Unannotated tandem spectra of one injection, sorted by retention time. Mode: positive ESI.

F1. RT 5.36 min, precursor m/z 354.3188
High [>50%] at m/z 331.3049.
Mid [15-50%] at m/z 354.3200, 147.0794, 313.2988, 332.2999.
Low [<15%] at m/z 131.0864, 163.1169, 109.0482, 226.9532, 128.1016, 330.8736, 75.0282, 121.0638, 314.2984, 144.0907, 123.1174, 319.2963, 191.1400, 268.1235, 333.7953, 315.2694, 111.0612.

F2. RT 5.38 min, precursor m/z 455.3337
High [>50%] at m/z 455.3343.
Low [<15%] at m/z 429.1944, 453.3104, 453.2570, 143.0536, 403.3579, 421.2434, 407.3926, 412.3037, 351.2218, 453.2203, 161.0538, 171.0047, 369.3233, 281.0808, 315.1602, 453.3670, 221.1200, 401.3369, 439.3774, 316.1576, 369.1833.

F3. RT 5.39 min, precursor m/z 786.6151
High [>50%] at m/z 184.0723.
Mid [15-50%] at m/z 786.6049.
Low [<15%] at m/z 185.0706, 784.6223, 632.2366, 605.3654, 591.2614, 769.4185, 341.3058, 782.1724, 385.1666, 125.0015, 395.8767, 256.8228, 587.3849, 730.3978, 241.0327, 731.1400, 451.2903, 584.4020, 207.0992, 341.1982.

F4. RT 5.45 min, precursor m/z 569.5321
High [>50%] at m/z 569.5337.
Low [<15%] at m/z 551.5212, 535.3343, 317.2481, 526.3193, 566.3842, 566.5875, 567.3988, 282.2764, 331.3089, 552.5278, 311.3136, 312.3313, 513.2956, 284.3070, 310.3120, 328.3423, 163.1506, 554.5073, 567.5728, 428.2319, 525.3114.

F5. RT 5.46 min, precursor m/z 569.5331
High [>50%] at m/z 569.5328.
Low [<15%] at m/z 551.5192, 566.5650, 535.3338, 552.5138, 317.2496, 566.3981, 567.5844, 328.3400, 295.2755, 553.5145, 239.2373, 525.2992, 283.2806, 533.0994, 550.6258, 528.3085, 532.4515, 331.3120, 452.2996, 567.3585, 512.3716.

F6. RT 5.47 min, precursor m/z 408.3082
High [>50%] at m/z 250.1763.
Mid [15-50%] at m/z 221.1740, 81.0187, 236.1600, 266.1717, 94.0266, 220.1657, 164.1042.
Low [<15%] at m/z 362.2962, 206.1506, 251.1821, 178.1157, 150.0867, 113.0070, 109.0504, 180.0986, 251.1612, 108.0416, 136.0724, 406.2940, 152.0664, 248.1614.

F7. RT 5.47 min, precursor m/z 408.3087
High [>50%] at m/z 250.1790, 221.1745.
Mid [15-50%] at m/z 164.1058, 236.1631, 81.0202.
Low [<15%] at m/z 206.1585, 192.1329, 222.1826, 138.0516, 94.0223, 150.0973, 360.3281, 266.1755, 391.2419, 406.3258, 150.0424, 113.0951, 133.0867, 362.2996, 406.2906, 207.0989, 207.1458.

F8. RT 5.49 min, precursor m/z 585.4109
High [>50%] at m/z 361.2303, 585.4073.
Mid [15-50%] at m/z 362.2350.
Low [<15%] at m/z 363.2368, 549.2839, 299.1357, 583.3944, 272.2115, 547.2861, 406.3258, 463.3188, 469.3357, 82.9485, 519.2838, 219.0359, 326.9071, 327.1907, 571.3214, 392.3976, 533.4897, 380.1591, 326.3018.

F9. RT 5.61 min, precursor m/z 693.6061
High [>50%] at m/z 675.5946, 661.4413, 349.2741, 597.4411, 659.4335.
Mid [15-50%] at m/z 391.1932, 651.1849, 677.6061, 385.2372, 315.0119, 552.6544, 284.0135, 567.3229, 273.1492, 601.3242, 332.2842, 347.1052, 389.0891, 468.2526, 479.7511, 613.1927, 217.0860.

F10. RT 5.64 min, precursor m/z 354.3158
High [>50%] at m/z 331.3027, 354.3197.
Mid [15-50%] at m/z 332.3068, 313.2953, 75.0253, 117.0719, 99.0619.
Low [<15%] at m/z 187.1047, 167.1758, 101.0406, 89.0407, 135.0735, 349.3175, 141.1060, 186.1512, 90.0409, 127.0948, 314.2908, 255.0778, 139.0906, 243.0639, 247.2064.

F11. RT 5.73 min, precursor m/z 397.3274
High [>50%] at m/z 397.3273.
Low [<15%] at m/z 158.9614, 379.3147, 387.0063, 80.9468, 255.1193, 366.7764, 123.0422, 395.1552, 221.2264, 394.4129, 313.1466, 213.0723, 226.9474, 184.8900, 273.0959, 386.2624, 82.9342, 281.1687, 338.1115, 132.0997, 161.9718.

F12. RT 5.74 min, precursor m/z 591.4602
High [>50%] at m/z 591.4579, 575.4696, 557.4565.
Mid [15-50%] at m/z 577.4869, 279.2334, 588.5507, 559.4675, 403.3574, 589.4141, 339.2490, 277.2089, 391.3496, 539.4456, 531.4476, 135.1198, 560.4650, 541.4623, 373.3465, 573.4638, 165.1618, 149.1307, 280.2358.

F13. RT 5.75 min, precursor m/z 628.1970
High [>50%] at m/z 371.1025, 355.0707.
Mid [15-50%] at m/z 223.0620, 372.1014, 445.1219, 297.0822, 356.0713, 373.1022, 299.0621, 357.0654.
Low [<15%] at m/z 224.0664, 281.0499, 285.0107, 266.9949, 207.0302, 225.0402, 431.0873, 341.0214, 432.0837, 167.0511, 359.0265, 429.0851.

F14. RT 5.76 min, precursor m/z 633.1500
High [>50%] at m/z 633.1489.
Low [<15%] at m/z 373.1008, 357.0648, 355.0721, 225.0634, 372.1019, 375.1039, 447.1216, 223.0619, 356.0732, 299.0728, 371.1045, 358.0757, 283.0484, 240.0998, 287.0055, 374.0975, 630.4312, 297.0833, 268.9980, 286.0089, 631.5356.

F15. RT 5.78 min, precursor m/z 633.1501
High [>50%] at m/z 633.1525.
Low [<15%] at m/z 631.4659, 630.2462, 373.1010, 571.4712, 631.5070, 287.0090, 358.0657, 283.0468, 343.1050, 95.0855, 223.0641, 332.0995, 371.1290, 374.0976, 331.1013, 332.0646, 345.1006, 631.5579, 227.0450, 361.0252, 326.9881.

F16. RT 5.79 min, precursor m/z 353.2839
High [>50%] at m/z 353.2822.
Low [<15%] at m/z 129.0737, 313.2995, 99.0654, 351.2504, 335.2952, 149.1060, 291.1549, 125.1315, 271.2430, 131.0882, 112.9535, 332.2939, 117.0719, 218.8616, 285.2870, 331.3002, 330.0104, 267.2492, 333.2607.

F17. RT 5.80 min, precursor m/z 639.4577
High [>50%] at m/z 639.4581.
Mid [15-50%] at m/z 359.2132.
Low [<15%] at m/z 637.4421, 361.2319, 360.2202, 353.2861, 362.2335, 354.2910, 605.2425, 306.1020, 636.3943, 636.4800, 637.3650, 359.4127, 597.4283, 277.0721, 285.0382, 307.2821, 637.3208, 256.2384, 292.1651, 619.3912.

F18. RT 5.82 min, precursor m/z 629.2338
High [>50%] at m/z 331.1014.
Mid [15-50%] at m/z 343.1009, 332.1047, 629.2269, 355.0706, 223.0640.
Low [<15%] at m/z 140.0261, 626.3116, 344.1210, 285.0070, 371.0989, 563.8882, 356.0644, 357.0693, 503.2675, 598.4013, 626.3496, 349.1678, 559.3021, 625.3719, 625.6377, 281.0432.

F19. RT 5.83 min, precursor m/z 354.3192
High [>50%] at m/z 331.3015.
Mid [15-50%] at m/z 354.3196, 313.2926, 332.3039.
Low [<15%] at m/z 333.3102, 314.3004, 131.0856, 185.2198, 349.3084, 148.0906, 139.1503, 81.0702, 101.0431, 93.0333, 83.0834, 252.2738, 327.3635, 117.0710, 332.1766, 295.2777, 129.0745, 135.0816.

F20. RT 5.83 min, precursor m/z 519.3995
High [>50%] at m/z 239.1631, 519.4047.
Mid [15-50%] at m/z 505.4263.
Low [<15%] at m/z 303.2296, 461.2415, 237.1457, 517.3868, 221.1509, 181.0840, 317.0499, 381.2967, 503.3983, 242.1794, 345.2819, 240.1620, 258.1743, 280.1872, 517.3021, 90.9801, 147.0725, 309.2722, 184.8917.

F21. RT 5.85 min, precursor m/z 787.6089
High [>50%] at m/z 184.0726.
Low [<15%] at m/z 617.4762, 185.0790, 618.4860, 784.1663, 785.1711, 271.8035, 708.3517, 619.4795, 286.8284, 330.7380, 495.7703, 785.5733, 607.8188, 783.5568, 604.3478, 652.2380, 733.1201, 619.4318, 432.9630, 624.7655, 649.0800.

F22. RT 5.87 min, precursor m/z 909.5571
High [>50%] at m/z 909.5464.
Mid [15-50%] at m/z 283.0221, 341.3062.
Low [<15%] at m/z 627.5276, 519.2869, 825.2946, 403.7244, 649.5192, 144.9245, 192.0705, 418.8305, 774.2925, 890.1230, 305.9806, 798.0875, 722.4129, 409.1661, 437.1917, 907.5336, 268.7748, 741.1432, 427.7452.

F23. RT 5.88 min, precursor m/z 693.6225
High [>50%] at m/z 693.6157.
Low [<15%] at m/z 677.5825, 675.5916, 676.6155, 196.8711, 623.2985, 80.9495, 673.6523, 653.3450, 322.9713, 324.8016, 299.1156, 227.9805, 666.4164, 661.4365, 332.8598, 659.4080, 342.7748, 404.7805, 440.3174, 277.1777, 641.3089.

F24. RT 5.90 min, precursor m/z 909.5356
High [>50%] at m/z 909.5369, 283.0165.
Mid [15-50%] at m/z 649.5245.
Low [<15%] at m/z 628.5305, 305.9795, 836.2009, 279.1102, 321.1951, 403.3160, 336.0703, 458.9619, 819.9326, 852.5959, 870.0475, 486.8655, 623.3331, 629.5344, 739.3726, 303.8854, 470.5771, 506.6062, 747.4818.

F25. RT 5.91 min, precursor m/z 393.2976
High [>50%] at m/z 393.2934.
Mid [15-50%] at m/z 149.0229, 150.0285.
Low [<15%] at m/z 167.0349, 298.7943, 278.1152, 281.1770, 184.8856, 233.1425, 305.1240, 279.1524, 173.0025.

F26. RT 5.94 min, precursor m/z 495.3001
High [>50%] at m/z 495.2959.
Low [<15%] at m/z 326.1094, 220.0232, 361.7936, 82.9329, 357.7738, 394.3744, 140.0668, 143.1061, 199.1493, 490.8217, 487.8159, 489.8034, 224.1619, 391.3564, 106.9652, 454.1053, 158.9597, 453.2986, 459.8214, 317.3552, 423.2506.

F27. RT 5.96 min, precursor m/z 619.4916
High [>50%] at m/z 619.4911.
Mid [15-50%] at m/z 339.2519, 617.4765, 540.0059.
Low [<15%] at m/z 393.9717, 558.0172, 331.9513, 455.9917, 475.9960, 274.9307, 337.2377, 477.9936, 227.9232, 541.0052, 269.9358, 191.9550, 271.9318, 457.9805, 329.9615, 411.9814, 269.9994, 291.9360.

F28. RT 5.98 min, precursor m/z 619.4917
High [>50%] at m/z 619.4894.
Mid [15-50%] at m/z 540.0046, 339.2515, 617.4736.
Low [<15%] at m/z 558.0146, 477.9894, 475.9911, 290.9292, 455.9876, 616.4658, 287.9462, 457.9704, 268.9239, 393.9683, 331.9494, 415.9804, 333.9547, 617.4061, 413.9785, 204.9550, 539.9538, 478.9952.

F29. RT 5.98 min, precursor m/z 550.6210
High [>50%] at m/z 534.4649, 121.1035, 254.9826, 391.7570, 442.5329, 519.3292, 241.1573, 497.4483, 232.9345, 387.3259, 450.7728, 85.1026, 384.3407.
Mid [15-50%] at m/z 294.9424, 547.8587, 531.4370, 141.0849, 279.2212, 292.2765, 511.3936, 411.8116, 547.4824.

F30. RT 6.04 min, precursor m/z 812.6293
High [>50%] at m/z 184.0722.
Mid [15-50%] at m/z 812.6184.
Low [<15%] at m/z 185.0778, 808.5854, 625.5054, 125.0014, 763.3777, 186.0803, 777.1364, 809.6050, 306.8209, 360.8695, 466.0534, 456.6848, 809.5684, 540.0950, 644.4388, 392.1361, 559.5245, 479.6566, 750.5399, 414.0999.

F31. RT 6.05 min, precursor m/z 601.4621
High [>50%] at m/z 599.4695, 598.4592.
Mid [15-50%] at m/z 173.1126, 320.2224, 577.0500, 151.1456, 317.2107, 319.2350, 203.1256, 323.1431, 282.2461, 193.1576, 241.0503, 344.7073, 251.9171, 95.0848, 281.2512, 561.3540, 545.4913, 394.2638, 434.2824, 563.8924.

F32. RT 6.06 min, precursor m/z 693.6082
High [>50%] at m/z 693.6121.
Low [<15%] at m/z 686.4605, 691.5317, 137.0517, 381.3058, 646.4359, 675.6042, 343.9496, 398.9063, 608.8859, 377.2319, 678.6078, 336.1536, 633.6285, 655.4350, 479.1654, 389.1298, 657.4939, 363.8383, 447.8986, 583.3636, 607.0408.

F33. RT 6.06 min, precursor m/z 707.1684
High [>50%] at m/z 707.1701.
Low [<15%] at m/z 447.1232, 374.0925, 373.0912, 372.1017, 286.0094, 300.0666, 223.0605, 371.0977, 536.6790, 660.4831, 299.0666, 646.4315, 590.6133, 590.6658, 254.8210, 569.2477, 705.1999, 237.1046, 207.0260, 311.1383, 521.1403.

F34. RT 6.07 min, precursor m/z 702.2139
High [>50%] at m/z 355.0685, 371.1022, 223.0645, 445.1228.
Mid [15-50%] at m/z 359.0240, 446.1247, 429.0946, 225.0438, 281.0516, 297.0776, 373.1037, 207.0318, 356.0667, 447.1178, 431.0993, 374.1024.
Low [<15%] at m/z 357.0751, 360.0346, 372.1011, 663.4506, 698.9401, 389.1138.

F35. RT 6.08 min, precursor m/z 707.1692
High [>50%] at m/z 707.1690.
Low [<15%] at m/z 371.1086, 373.1021, 357.0636, 355.0761, 447.1170, 432.0918, 431.0800, 356.0735, 374.0914, 446.1190, 299.0692, 225.0489, 372.1169, 361.0146, 429.0904, 658.9347, 301.1708, 209.0285, 224.0578, 287.0005, 429.0787.

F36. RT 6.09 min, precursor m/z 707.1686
High [>50%] at m/z 707.1694.
Low [<15%] at m/z 373.0979, 431.0813, 371.0992, 372.1036, 447.1240, 167.0560, 445.1159, 223.0596, 299.0627, 357.0676, 225.0631, 355.0652, 224.0637, 447.2069, 281.0498, 448.1125, 358.0721, 359.0228, 645.4495, 287.0095, 298.0729.

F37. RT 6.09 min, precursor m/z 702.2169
High [>50%] at m/z 223.0652, 371.0979, 355.0719.
Mid [15-50%] at m/z 429.0894, 447.1129, 356.0712, 359.0221, 445.1208, 446.1241, 297.0795, 360.0346, 559.5164, 299.0634, 430.0819, 357.0750, 342.0202, 224.0616, 225.0466, 663.4510, 267.0005, 281.0545, 285.0061.

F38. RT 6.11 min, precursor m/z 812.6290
High [>50%] at m/z 184.0732, 812.6169.
Mid [15-50%] at m/z 809.5935.
Low [<15%] at m/z 808.5801, 810.5917, 136.9930, 323.7898, 324.1950, 452.3264, 649.6033, 726.0270, 753.2665, 524.7285, 559.5093, 656.3763, 699.1267, 763.0457, 628.1891, 100.0472, 281.1331, 465.8462, 750.5294.

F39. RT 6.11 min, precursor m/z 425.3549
High [>50%] at m/z 80.9487, 196.8730, 206.9068.
Mid [15-50%] at m/z 256.8223, 82.9488, 170.0476, 362.6680, 204.0823, 308.8617, 423.1891, 245.9528, 341.0258, 259.9099.

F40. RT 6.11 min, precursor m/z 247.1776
High [>50%] at m/z 124.0874.
Low [<15%] at m/z 84.9712, 125.0892, 158.9818, 206.1400, 80.9467, 187.0826.

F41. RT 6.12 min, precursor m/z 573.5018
High [>50%] at m/z 573.4952.
Mid [15-50%] at m/z 571.4324.
Low [<15%] at m/z 124.0883, 563.7169, 351.7791, 253.8317, 570.2927, 283.9828, 348.9854, 523.4331, 183.1393, 541.4539, 553.4088, 570.5700, 570.4237, 535.2988, 267.0813, 258.8148, 315.1901, 251.8506, 555.4161, 405.3610.

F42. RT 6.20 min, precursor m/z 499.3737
High [>50%] at m/z 499.3791.
Low [<15%] at m/z 301.8175, 441.3136, 478.4183, 82.9460, 262.8516, 324.1304, 140.9031, 203.0297, 107.9752, 165.9301, 329.9542, 335.8620, 266.1413, 342.9379, 326.8767, 381.2854, 483.3710, 436.9565, 438.2021, 359.1880, 406.8063.

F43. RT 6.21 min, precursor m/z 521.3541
High [>50%] at m/z 521.3574, 519.4180.
Mid [15-50%] at m/z 464.0662, 283.8425, 273.2512, 387.7188, 241.9933, 261.1474, 418.1661, 273.0309, 320.1342, 473.4225, 509.3771, 80.9517, 317.1656, 507.4228, 371.0211, 393.9941, 472.9319, 220.8688, 303.7873, 519.3319.

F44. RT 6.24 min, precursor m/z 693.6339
High [>50%] at m/z 453.0824, 675.1742, 677.4277, 691.4829, 677.6241, 641.5388, 326.7654, 308.0387, 525.7100, 625.4295, 80.9463, 440.3234, 659.4597, 661.0379, 675.6121, 416.6961, 643.2346, 395.1848, 458.9889, 551.3993, 197.0521, 675.5507.

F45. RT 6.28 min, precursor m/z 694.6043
High [>50%] at m/z 676.6089, 675.5974, 357.2506, 691.4682, 299.7912, 691.3266, 637.0374, 200.8656.
Mid [15-50%] at m/z 242.9413, 593.8357, 640.3522, 148.9815, 386.1078, 439.3164, 691.4260, 677.5952, 123.0755, 312.9096, 606.3402, 156.9616, 342.1603, 692.4581.

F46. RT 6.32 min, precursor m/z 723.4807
High [>50%] at m/z 685.4356.
Mid [15-50%] at m/z 686.4384, 664.4520, 663.4477, 607.3961.
Low [<15%] at m/z 551.3134, 720.5416, 721.4757, 310.8657, 80.9496, 135.9696, 258.0369, 497.2808, 608.4089, 661.4244, 703.4396, 342.7734, 372.7368, 394.7131, 553.0142, 395.2750, 611.2443.

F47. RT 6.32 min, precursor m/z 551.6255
High [>50%] at m/z 551.6309.
Mid [15-50%] at m/z 298.3481, 80.9486.
Low [<15%] at m/z 299.3463, 325.8329, 363.0004, 510.0372, 212.8074, 167.1382, 521.9307, 200.9551, 251.1405, 282.2982, 302.7835, 295.3108, 90.9769, 304.9758, 468.2906, 283.1128, 382.9024, 144.9892, 338.8270.

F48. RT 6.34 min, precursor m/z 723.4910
High [>50%] at m/z 685.4327.
Mid [15-50%] at m/z 686.4335, 664.4544, 663.4575, 607.3865.
Low [<15%] at m/z 495.2653, 665.4550, 687.4402, 551.3245, 666.4998, 665.3997, 400.9819, 607.5687, 178.9785, 459.2161, 707.5165, 535.1841, 306.9537, 415.0093, 485.1925, 608.9052, 685.7698.

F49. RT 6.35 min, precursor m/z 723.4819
High [>50%] at m/z 685.4338.
Mid [15-50%] at m/z 663.4515, 686.4440.
Low [<15%] at m/z 551.3331, 664.4595, 607.3910, 495.2664, 552.3454, 608.3793, 687.4432, 440.2027, 665.4504, 342.7657, 269.1312, 358.7496, 439.2034, 432.7643, 496.2304, 665.4046, 403.7217, 166.9216, 609.3981.

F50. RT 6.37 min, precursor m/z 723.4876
High [>50%] at m/z 685.4382.
Mid [15-50%] at m/z 663.4539, 686.4335.
Low [<15%] at m/z 551.3286, 607.3909, 495.2662, 664.4773, 439.1997, 608.3999, 687.4634, 687.4274, 552.3305, 327.0811, 496.2645, 242.0370, 665.4612, 685.5309, 685.2070, 687.0181, 399.2457, 553.3570, 663.6859.

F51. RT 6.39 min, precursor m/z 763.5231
High [>50%] at m/z 101.0700.
Mid [15-50%] at m/z 184.0739.
Low [<15%] at m/z 761.5861, 198.8633, 645.4301, 327.3033, 595.3329, 224.0309, 80.9486, 247.8572, 337.0008, 440.7234, 552.4217, 705.1208, 761.1589, 103.0760, 480.8259, 759.6117, 460.9926, 300.0629, 196.8602, 342.9233.

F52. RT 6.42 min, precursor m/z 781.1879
High [>50%] at m/z 781.1866.
Low [<15%] at m/z 371.1045, 356.0715, 355.0655, 430.0918, 373.1008, 372.0974, 184.0748, 225.0619, 357.0721, 299.0779, 445.1285, 298.0817, 224.0646, 446.1171, 447.1102, 223.0604, 375.0945, 286.0063, 360.0273, 239.0946, 208.8856.

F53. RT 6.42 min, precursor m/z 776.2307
High [>50%] at m/z 355.0703, 371.0966, 372.0979.
Mid [15-50%] at m/z 445.1157, 429.0857, 359.0292, 223.0634, 503.1115, 281.0521, 285.0059, 356.0681, 341.0244, 267.0032, 299.0600.
Low [<15%] at m/z 357.0775, 297.0769, 447.1163, 431.0812, 774.6037, 339.0564, 149.0462, 113.0708.

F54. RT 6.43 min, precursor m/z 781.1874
High [>50%] at m/z 781.1867.
Low [<15%] at m/z 184.0720, 372.1015, 357.0707, 371.0983, 373.0966, 355.0692, 356.0670, 431.0849, 341.0189, 430.0928, 447.1113, 299.0728, 223.0650, 343.0068, 429.0887, 504.1101, 361.0286, 445.1228, 297.0886, 301.0587, 506.1107.

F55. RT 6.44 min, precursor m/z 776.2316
High [>50%] at m/z 355.0699, 371.1018.
Mid [15-50%] at m/z 445.1176, 429.0873, 223.0626, 372.1036, 299.0607, 297.0800, 281.0512, 357.0692, 300.0602, 285.0049, 266.9968, 360.0290, 447.1231.
Low [<15%] at m/z 207.0311, 356.0665, 373.1001, 224.0605, 225.0373, 431.0831, 430.0950.

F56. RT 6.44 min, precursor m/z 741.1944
High [>50%] at m/z 299.0611.
Mid [15-50%] at m/z 415.0348, 503.1081, 359.0225, 355.0695, 281.0511, 221.0820, 429.0821, 686.4402, 300.0619, 149.0412, 685.4363, 301.0602, 360.0299, 167.0528, 282.0515, 504.0972, 266.9982, 455.7185.
Low [<15%] at m/z 342.0152, 361.0358, 615.5748.

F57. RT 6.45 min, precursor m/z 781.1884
High [>50%] at m/z 781.1882.
Low [<15%] at m/z 371.1012, 357.0676, 373.0977, 299.0646, 372.1014, 356.0706, 445.1151, 504.1106, 430.0874, 355.0691, 663.4590, 429.0923, 300.0649, 297.0822, 374.1021, 225.0407, 431.0923, 124.0877, 360.0290, 284.9974, 240.0911.

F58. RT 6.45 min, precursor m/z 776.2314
High [>50%] at m/z 355.0705, 371.1003.
Mid [15-50%] at m/z 299.0671, 359.0270, 356.0671, 429.0880, 281.0499, 297.0828, 372.1069, 445.1275, 223.0639, 225.0429, 224.0611, 446.1161, 285.0077, 503.1113.
Low [<15%] at m/z 505.0993, 341.0084, 373.0980, 184.0739, 776.2235, 447.1163.

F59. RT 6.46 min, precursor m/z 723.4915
High [>50%] at m/z 685.4369.
Mid [15-50%] at m/z 663.4544, 686.4334.
Low [<15%] at m/z 664.4578, 607.3896, 495.2652, 551.3259, 687.4406, 439.1974, 665.4588, 608.3811, 552.3371, 383.1391, 685.3575, 299.0582, 496.2691, 654.5184, 138.9113, 497.2762, 165.9277, 224.8985, 117.9643.

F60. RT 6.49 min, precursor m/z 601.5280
High [>50%] at m/z 601.5308.
Mid [15-50%] at m/z 80.9477.
Low [<15%] at m/z 599.4558, 557.4936, 179.0020, 189.0088, 380.7571, 313.3360, 480.2309, 206.8954, 91.9697, 432.3940, 473.9899, 599.3235, 278.8087, 417.2241, 263.2178, 297.0999, 384.7854, 512.8752, 598.6025, 124.0860.

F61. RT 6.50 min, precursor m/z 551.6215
High [>50%] at m/z 298.3483, 549.3544, 300.8852, 219.0019, 533.3972.
Mid [15-50%] at m/z 394.8233, 471.1887, 518.9190, 198.8628, 370.7859, 220.0069, 255.9492, 419.7596, 372.8970, 471.3370, 279.0020, 250.1853, 324.7842, 80.9539, 111.1147, 468.9834, 253.0872.

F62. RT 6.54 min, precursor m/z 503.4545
High [>50%] at m/z 503.4478.
Mid [15-50%] at m/z 501.3714.
Low [<15%] at m/z 107.9671, 501.1606, 363.9648, 473.2952, 500.4730, 173.0179, 487.4536, 344.2678, 373.1728, 377.1519, 500.3810, 233.9143, 262.8085, 378.7325, 388.7022, 334.8386, 497.5894, 501.2849, 196.8677, 375.2296.

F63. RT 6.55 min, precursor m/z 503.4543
High [>50%] at m/z 503.4557.
Low [<15%] at m/z 80.9462, 265.2590, 196.8689, 501.4294, 154.9667, 107.9662, 343.6981, 500.3807, 224.9827, 500.2402, 501.1365, 200.8619, 501.3612, 286.8428, 288.8466, 324.1999, 446.9949, 473.8763, 242.8443, 335.1218, 89.9852.

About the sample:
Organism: Homo sapiens
MS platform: maXis
Preparation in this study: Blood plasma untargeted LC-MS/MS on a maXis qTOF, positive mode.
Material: blood plasma
Treatment: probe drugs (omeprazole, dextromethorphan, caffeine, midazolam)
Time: 480 min after dosing
Clinical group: before antibiotics
Method: LC-MS/MS positive mode maXis
Study: INN - Drug Metabolism Blood
